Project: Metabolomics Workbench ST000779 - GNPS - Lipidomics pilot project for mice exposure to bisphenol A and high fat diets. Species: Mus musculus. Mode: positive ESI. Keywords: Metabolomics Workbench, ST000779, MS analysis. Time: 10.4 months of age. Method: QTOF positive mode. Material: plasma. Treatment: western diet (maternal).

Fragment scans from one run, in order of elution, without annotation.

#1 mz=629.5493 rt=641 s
[161.131, 2.4]
[163.150, 1.3]
[175.148, 1.8]
[195.034, 1.4]
[203.179, 1.3]
[243.212, 1.4]
[257.224, 1.5]
[287.274, 1.3]
[295.034, 1.5]
[301.293, 1.2]
[339.292, 1.9]
[341.316, 1.9]
[371.358, 6.2]
[385.376, 23.8]
[396.991, 1.8]
[397.384, 45.0]
[627.557, 1.3]
[629.552, 100.0]

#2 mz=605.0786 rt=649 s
[217.018, 12.8]
[411.048, 12.0]
[577.705, 1.4]
[579.538, 100.0]
[605.071, 1.0]

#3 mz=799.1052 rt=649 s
[217.018, 54.7]
[247.245, 1.2]
[257.228, 1.2]
[261.258, 1.2]
[301.292, 1.6]
[381.353, 2.1]
[383.368, 94.2]
[393.035, 3.1]
[411.047, 100.0]
[587.061, 7.8]
[604.036, 1.3]
[605.078, 44.5]
[631.570, 14.8]
[680.633, 17.1]
[730.537, 1.5]
[730.658, 4.1]
[781.091, 2.5]
[799.107, 14.9]

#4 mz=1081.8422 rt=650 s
[195.035, 14.6]
[625.516, 1.5]
[631.566, 1.3]
[653.547, 1.0]
[935.806, 100.0]
[945.859, 60.9]
[1081.839, 16.8]

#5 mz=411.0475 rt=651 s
[217.018, 100.0]
[397.385, 28.1]
[411.047, 16.7]

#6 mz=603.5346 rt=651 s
[81.072, 0.6]
[217.019, 59.1]
[247.244, 1.0]
[265.256, 2.5]
[339.295, 0.6]
[397.386, 9.6]
[411.049, 10.2]
[601.627, 1.5]
[603.536, 100.0]

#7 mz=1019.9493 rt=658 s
[161.133, 0.7]
[243.210, 0.8]
[363.327, 0.6]
[369.353, 40.6]
[575.506, 2.5]
[603.539, 3.1]
[605.552, 1.6]
[617.553, 2.8]
[619.567, 4.6]
[621.583, 3.5]
[631.571, 0.7]
[645.584, 2.9]
[651.612, 1.8]
[731.675, 1.4]
[737.697, 3.7]
[918.839, 43.4]
[937.815, 0.8]
[1019.956, 100.0]

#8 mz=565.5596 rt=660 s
[195.036, 27.7]
[203.180, 1.0]
[268.950, 3.1]
[295.003, 1.1]
[310.996, 4.8]
[329.008, 12.0]
[353.043, 2.3]
[370.355, 2.4]
[371.055, 92.8]
[372.058, 1.9]
[409.384, 14.4]
[565.557, 100.0]

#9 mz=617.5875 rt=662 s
[267.267, 1.3]
[413.274, 2.0]
[558.163, 1.6]
[607.303, 1.5]
[607.567, 100.0]
[617.587, 79.1]

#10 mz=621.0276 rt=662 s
[232.985, 1.4]
[269.005, 1.5]
[324.907, 1.4]
[342.920, 1.6]
[360.924, 2.2]
[427.012, 10.1]
[445.024, 16.3]
[500.920, 1.1]
[558.169, 2.7]
[603.032, 12.9]
[607.566, 47.2]
[615.646, 1.5]
[617.182, 17.3]
[617.517, 2.2]
[617.586, 100.0]
[618.013, 1.5]

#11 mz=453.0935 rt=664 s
[217.017, 35.7]
[259.066, 100.0]
[453.095, 21.6]

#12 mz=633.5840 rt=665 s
[217.017, 9.6]
[239.000, 73.3]
[259.067, 2.6]
[366.885, 2.1]
[393.037, 34.0]
[411.053, 1.9]
[431.665, 2.4]
[433.030, 68.8]
[453.098, 3.1]
[567.027, 2.0]
[609.049, 49.0]
[616.181, 3.8]
[626.661, 2.7]
[626.995, 3.3]
[627.054, 16.4]
[627.263, 2.5]
[627.309, 1.8]
[633.583, 100.0]

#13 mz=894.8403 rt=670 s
[293.246, 2.2]
[579.538, 7.9]
[593.553, 10.1]
[594.586, 1.3]
[607.566, 16.8]
[621.587, 2.0]
[661.416, 4.0]
[661.590, 100.0]
[700.496, 2.6]
[809.593, 2.0]
[847.674, 1.1]
[859.713, 1.4]
[894.851, 60.9]

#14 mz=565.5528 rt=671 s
[57.074, 1.2]
[71.087, 1.1]
[184.857, 1.1]
[195.036, 30.5]
[252.958, 0.9]
[268.949, 3.1]
[295.005, 1.2]
[310.997, 5.4]
[329.008, 15.5]
[353.043, 2.0]
[371.055, 87.5]
[372.063, 2.0]
[565.557, 100.0]

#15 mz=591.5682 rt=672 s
[57.072, 0.9]
[71.087, 0.7]
[85.102, 0.8]
[195.036, 4.2]
[268.953, 0.5]
[310.999, 1.1]
[329.009, 2.7]
[353.048, 0.6]
[371.054, 20.5]
[372.059, 0.8]
[448.992, 0.5]
[533.349, 0.6]
[565.079, 0.7]
[565.292, 0.7]
[565.504, 0.7]
[565.556, 29.3]
[589.714, 0.8]
[591.570, 100.0]

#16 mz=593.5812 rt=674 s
[57.074, 0.9]
[71.087, 1.2]
[195.036, 3.7]
[217.018, 86.9]
[411.047, 16.3]
[411.404, 1.2]
[593.588, 100.0]

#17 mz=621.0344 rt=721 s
[146.873, 2.3]
[217.018, 2.2]
[232.985, 2.6]
[239.001, 1.6]
[250.994, 3.5]
[269.004, 6.1]
[324.906, 3.5]
[342.919, 10.2]
[360.930, 7.5]
[384.967, 2.0]
[427.012, 32.0]
[445.023, 63.2]
[487.071, 1.7]
[518.935, 1.4]
[560.975, 1.9]
[562.919, 1.7]
[603.031, 49.3]
[621.041, 100.0]

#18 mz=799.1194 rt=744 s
[217.019, 52.4]
[393.038, 2.5]
[411.048, 100.0]
[587.059, 8.0]
[605.077, 37.5]
[781.085, 3.0]

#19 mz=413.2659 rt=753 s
[146.873, 3.6]
[148.889, 6.0]
[195.036, 7.9]
[217.018, 40.1]
[218.022, 29.4]
[219.023, 38.5]
[219.111, 4.7]
[232.983, 15.1]
[250.994, 20.3]
[269.004, 33.4]
[287.015, 6.1]
[293.005, 22.5]
[301.142, 5.5]
[311.015, 58.1]
[329.026, 7.8]
[353.061, 11.3]
[371.056, 9.0]
[413.268, 100.0]

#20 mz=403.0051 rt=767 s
[195.036, 6.0]
[209.016, 1.3]
[209.051, 2.1]
[238.930, 1.2]
[239.000, 100.0]
[256.939, 1.6]
[278.994, 2.0]
[320.940, 3.0]
[321.004, 56.5]
[342.950, 3.0]
[360.999, 1.4]
[385.979, 4.7]
[403.006, 20.4]

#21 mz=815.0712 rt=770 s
[324.907, 1.5]
[342.918, 1.7]
[427.012, 25.5]
[445.023, 33.9]
[518.938, 1.6]
[560.984, 1.1]
[603.031, 100.0]
[621.042, 99.8]
[797.061, 75.1]
[815.072, 55.7]

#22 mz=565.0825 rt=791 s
[195.036, 24.0]
[268.950, 2.6]
[295.002, 1.2]
[310.997, 5.0]
[329.008, 13.6]
[353.045, 2.9]
[371.056, 100.0]
[565.084, 6.6]

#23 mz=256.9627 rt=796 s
[59.063, 3.9]
[71.954, 3.6]
[98.976, 29.3]
[154.934, 7.7]
[172.944, 31.3]
[173.129, 46.2]
[174.939, 11.1]
[190.954, 12.7]
[192.950, 8.0]
[197.128, 3.8]
[198.959, 4.0]
[214.955, 13.8]
[215.140, 7.0]
[216.971, 3.7]
[232.966, 19.4]
[240.139, 3.7]
[250.975, 7.7]
[256.965, 100.0]

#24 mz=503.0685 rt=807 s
[59.063, 10.7]
[195.036, 100.0]
[253.091, 16.3]
[309.040, 22.3]
[372.899, 4.5]
[374.886, 2.1]
[388.946, 2.3]
[398.875, 2.6]
[398.944, 3.9]
[400.952, 3.3]
[416.947, 2.8]
[420.933, 3.0]
[442.898, 2.1]
[442.937, 6.7]
[442.983, 4.0]
[445.011, 6.6]
[476.060, 4.1]
[503.069, 27.7]

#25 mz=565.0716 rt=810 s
[195.035, 24.2]
[268.949, 2.5]
[295.002, 1.1]
[310.997, 4.9]
[329.008, 13.3]
[353.044, 2.6]
[371.055, 100.0]

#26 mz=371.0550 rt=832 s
[59.064, 1.1]
[116.968, 6.6]
[159.014, 1.6]
[182.840, 1.0]
[184.855, 4.3]
[192.897, 1.7]
[195.035, 100.0]
[252.954, 1.5]
[268.950, 8.7]
[295.003, 2.1]
[310.998, 13.2]
[329.008, 25.4]
[353.046, 6.2]
[371.055, 96.4]

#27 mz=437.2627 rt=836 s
[59.063, 43.1]
[195.036, 26.5]
[248.910, 8.9]
[256.962, 10.5]
[274.977, 32.5]
[290.918, 18.2]
[292.983, 10.2]
[308.931, 15.1]
[332.929, 42.3]
[350.937, 8.3]
[350.974, 8.9]
[376.914, 6.9]
[376.936, 16.1]
[384.332, 7.0]
[385.310, 7.0]
[394.953, 10.6]
[402.341, 8.3]
[437.261, 100.0]

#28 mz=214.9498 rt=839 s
[56.970, 3.3]
[89.036, 4.6]
[98.975, 4.1]
[130.934, 4.1]
[131.081, 6.2]
[131.961, 5.3]
[154.934, 17.0]
[154.978, 17.0]
[156.080, 6.8]
[169.892, 3.4]
[172.943, 100.0]
[172.987, 6.8]
[173.090, 12.2]
[173.128, 49.5]
[190.953, 38.1]
[196.918, 8.7]
[198.131, 20.3]
[208.967, 13.4]
